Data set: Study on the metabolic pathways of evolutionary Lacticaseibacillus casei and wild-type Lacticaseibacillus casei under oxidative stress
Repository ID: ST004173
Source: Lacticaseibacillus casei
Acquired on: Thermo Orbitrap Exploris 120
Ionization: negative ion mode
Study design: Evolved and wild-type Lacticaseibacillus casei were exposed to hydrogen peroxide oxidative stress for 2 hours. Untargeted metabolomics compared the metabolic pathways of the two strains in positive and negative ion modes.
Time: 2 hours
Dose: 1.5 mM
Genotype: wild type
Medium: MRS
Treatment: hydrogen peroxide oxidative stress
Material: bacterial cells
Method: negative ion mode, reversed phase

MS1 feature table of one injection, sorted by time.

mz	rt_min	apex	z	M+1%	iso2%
98.9394	5.85	2.1e6	-	-	-
457.2116	5.86	9.3e5	1	33	14
447.1829	5.86	6.5e5	1	32	46
393.1954	5.86	4.9e5	1	27	-
326.1878	5.87	1.3e6	1	16	-
742.5393	5.87	7.6e5	-	-	-
297.2437	5.87	1.1e6	1	21	-
100.9373	5.88	6.3e5	-	-	-
75.0088	5.89	1.4e6	-	-	-
384.1818	5.89	4.8e5	1	27	-
553.3151	5.90	2.5e6	-	-	-
313.2386	5.93	1.3e6	1	20	-
314.1400	5.93	7.4e5	-	-	-
182.9887	5.95	9.8e5	-	-	-
269.2123	5.95	1.3e6	1	18	-
118.9269	5.96	1.0e6	-	-	-
295.2280	5.97	6.3e5	1	19	-
128.0102	5.99	5.3e5	-	-	-
98.9392	6.00	2.6e6	-	-	-
118.9269	6.00	1.2e6	-	-	-
116.9212	6.00	9.2e5	-	-	-
690.5086	6.01	9.9e5	-	-	-
98.9392	6.02	3.5e6	-	-	-
473.2829	6.02	1.7e6	1	33	-
116.9213	6.02	1.0e6	-	-	-
745.5031	6.02	8.5e5	1	51	-
509.2888	6.02	7.8e5	-	-	-
748.5222	6.02	5.0e5	-	-	-
100.9292	6.02	4.5e5	-	-	-
145.9236	6.02	3.3e6	-	-	-
102.9319	6.02	1.8e6	-	-	-
554.3186	6.02	8.1e5	-	-	-
740.5242	6.02	6.9e5	-	-	-
118.9269	6.03	1.3e6	-	-	-
436.0666	6.05	4.8e5	1	28	70
118.9269	6.06	1.0e6	-	-	-
537.3283	6.06	6.5e5	1	26	-
411.1267	6.06	4.2e5	1	26	-
87.0087	6.07	1.1e6	-	-	-
102.9569	6.07	5.0e5	-	-	-
347.1713	6.08	2.2e6	1	19	5
337.1428	6.08	8.0e5	1	18	34
771.5182	6.08	4.9e5	-	-	-
297.1860	6.10	6.2e5	1	24	-
98.9391	6.12	2.9e6	-	-	-
333.2201	6.13	7.4e5	-	-	-
356.1864	6.13	5.7e5	1	27	-
249.1496	6.14	1.2e6	1	17	-
442.2962	6.14	4.7e5	1	29	-
412.3431	6.14	4.7e5	1	27	-
162.8390	6.14	4.2e5	-	-	-
98.9393	6.15	2.8e6	-	-	-
201.8022	6.15	2.3e6	-	-	-
153.8686	6.15	1.7e6	-	-	-
367.2465	6.15	1.7e6	1	23	-
399.1843	6.15	1.7e6	1	28	7
335.2359	6.15	1.1e6	1	26	34
380.2806	6.15	7.1e5	1	34	-
435.2341	6.15	5.8e5	1	25	-
460.1009	6.15	5.3e5	-	-	-
418.1584	6.15	4.6e5	1	31	36
447.1899	6.15	4.2e5	1	28	44
155.8657	6.15	1.2e6	-	-	-
193.8157	6.16	1.2e6	-	-	-
174.8872	6.16	4.8e5	-	-	-
325.2172	6.18	4.0e5	1	21	-
371.2227	6.19	6.6e5	1	25	-
118.9269	6.19	1.0e6	-	-	-
563.3441	6.20	9.2e5	1	34	-
100.9293	6.20	4.2e5	-	-	-
100.9376	6.21	4.9e5	-	-	-
102.9379	6.21	4.1e5	-	-	-
337.1873	6.22	7.2e5	1	22	-
116.9222	6.24	8.8e5	-	-	-
100.9300	6.24	4.3e5	-	-	-
257.2124	6.27	4.9e5	1	16	-
116.9213	6.27	9.4e5	-	-	-
75.0088	6.29	1.0e6	-	-	-
580.3397	6.29	7.5e5	1	45	-
128.0354	6.29	5.9e5	-	-	-
100.9292	6.29	4.2e5	-	-	-
98.9392	6.30	3.2e6	-	-	-
118.9270	6.30	1.0e6	-	-	-
100.9297	6.32	4.0e5	-	-	-
295.2281	6.33	7.6e5	1	17	-
128.0102	6.34	6.7e5	-	-	-
100.9362	6.35	1.2e6	-	-	-
271.2281	6.35	9.1e5	1	19	-
100.9292	6.35	4.1e5	-	-	-
397.1690	6.35	9.6e5	1	24	-
328.1557	6.36	5.7e5	-	-	-
75.0088	6.36	9.4e5	-	-	-
102.9379	6.36	4.7e5	-	-	-
118.9270	6.37	1.0e6	-	-	-
370.2024	6.38	6.0e5	1	30	-
100.9386	6.38	5.6e5	-	-	-
75.0088	6.39	9.0e5	-	-	-
100.9294	6.39	4.3e5	-	-	-
118.9270	6.41	1.1e6	-	-	-
116.9218	6.43	1.0e6	-	-	-
75.0087	6.43	9.9e5	-	-	-
118.9269	6.44	1.1e6	-	-	-
100.9290	6.44	5.2e5	-	-	-
116.9218	6.45	1.0e6	-	-	-
297.2437	6.46	7.9e5	1	22	-
102.9378	6.46	5.1e5	-	-	-
100.9287	6.47	5.0e5	-	-	-
431.2590	6.48	4.8e5	1	36	-
102.9320	6.50	2.3e6	-	-	-
118.9269	6.50	1.1e6	-	-	-
377.1425	6.50	6.2e5	1	29	-
100.9301	6.50	4.7e5	-	-	-
116.9213	6.50	1.1e6	-	-	-
341.1739	6.50	9.7e5	1	20	30
299.2594	6.50	4.1e5	-	-	-
305.1974	6.51	1.2e6	1	21	-
128.9286	6.51	7.5e5	-	-	-
100.9291	6.51	5.4e5	-	-	-
353.1740	6.51	1.9e6	1	23	39
317.1975	6.51	1.3e6	1	18	-
75.0087	6.52	8.9e5	-	-	-
89.0244	6.54	3.4e6	-	-	-
75.0087	6.54	9.6e5	-	-	-
100.9290	6.54	6.0e5	-	-	-
118.9269	6.55	1.1e6	-	-	-
128.0102	6.55	6.8e5	-	-	-
102.9379	6.56	5.4e5	-	-	-
89.0244	6.56	3.4e6	-	-	-
271.2279	6.57	1.7e6	1	18	-
118.9269	6.58	1.1e6	-	-	-
590.4547	6.58	6.3e5	1	27	-
409.2260	6.58	5.5e5	1	32	-
102.9320	6.58	2.2e6	-	-	-
564.3444	6.58	9.5e5	1	39	-
455.2318	6.58	5.3e5	1	34	-
132.8679	6.59	8.1e5	-	-	-
118.9269	6.59	1.0e6	-	-	-
100.9301	6.60	5.5e5	-	-	-
102.9319	6.61	2.1e6	-	-	-
102.9320	6.63	2.2e6	-	-	-
100.9365	6.63	1.5e6	-	-	-
100.9387	6.63	6.2e5	-	-	-
89.0244	6.64	3.2e6	-	-	-
525.2837	6.66	4.3e5	-	-	-
491.3414	6.66	2.5e6	1	39	-
378.3013	6.66	2.4e6	1	24	5
118.9269	6.66	1.1e6	-	-	-
537.3472	6.66	4.1e5	1	43	-
132.8679	6.67	7.4e5	-	-	-
102.9378	6.67	5.8e5	-	-	-
128.9285	6.68	8.8e5	-	-	-
75.0087	6.69	9.5e5	-	-	-
297.2437	6.71	5.6e5	-	-	-
102.9320	6.73	2.2e6	-	-	-
89.0244	6.73	3.1e6	-	-	-
118.9269	6.74	1.1e6	-	-	-
100.9300	6.74	6.6e5	-	-	-
589.4494	6.75	1.3e6	-	-	-
75.0087	6.77	7.9e5	-	-	-
451.2736	6.78	6.1e5	1	39	-
426.3014	6.79	2.1e6	1	31	-
89.0244	6.80	3.0e6	-	-	-
132.8679	6.81	8.1e5	-	-	-
102.9378	6.81	5.5e5	-	-	-
75.0087	6.84	7.6e5	-	-	-
222.8408	6.84	5.7e5	-	-	-
407.2654	6.85	1.2e6	1	27	-
100.9295	6.85	6.9e5	-	-	-
102.9320	6.86	2.6e6	-	-	-
492.2423	6.86	6.1e5	-	-	-
102.9378	6.88	7.6e5	-	-	-
100.9292	6.89	6.1e5	-	-	-
116.9212	6.90	1.2e6	-	-	-
89.0244	6.90	2.7e6	-	-	-
128.0102	6.91	7.1e5	-	-	-
84.9387	6.92	5.5e5	-	-	-
100.9368	6.93	1.9e6	-	-	-
167.8368	6.93	4.5e5	-	-	-
630.4780	6.94	1.1e6	-	-	-
310.8418	6.94	5.4e5	-	-	-
603.4876	6.94	4.9e5	-	-	-
680.6205	6.94	4.5e5	-	-	-
215.0329	6.94	4.3e5	-	-	-
441.0774	6.94	4.1e5	-	-	-
701.6131	6.94	1.8e6	-	-	-
398.1322	6.94	1.6e6	1	28	34
712.6102	6.94	4.8e5	1	53	-
169.8340	6.94	4.2e5	-	-	-
442.0714	6.95	1.8e6	1	21	27
813.6105	6.95	9.9e5	-	-	-
84.9387	6.95	9.4e5	-	-	-
133.9237	6.95	4.9e5	-	-	-
642.3959	6.95	4.8e5	1	63	-
440.0746	6.95	1.5e6	-	-	-
743.6059	6.95	1.0e6	-	-	-
118.9269	6.96	1.5e6	-	-	-
316.9479	6.96	8.0e5	-	-	-
773.5400	6.96	6.4e5	-	-	-
702.6170	6.96	6.0e5	-	-	-
142.9290	6.96	3.2e6	-	-	-
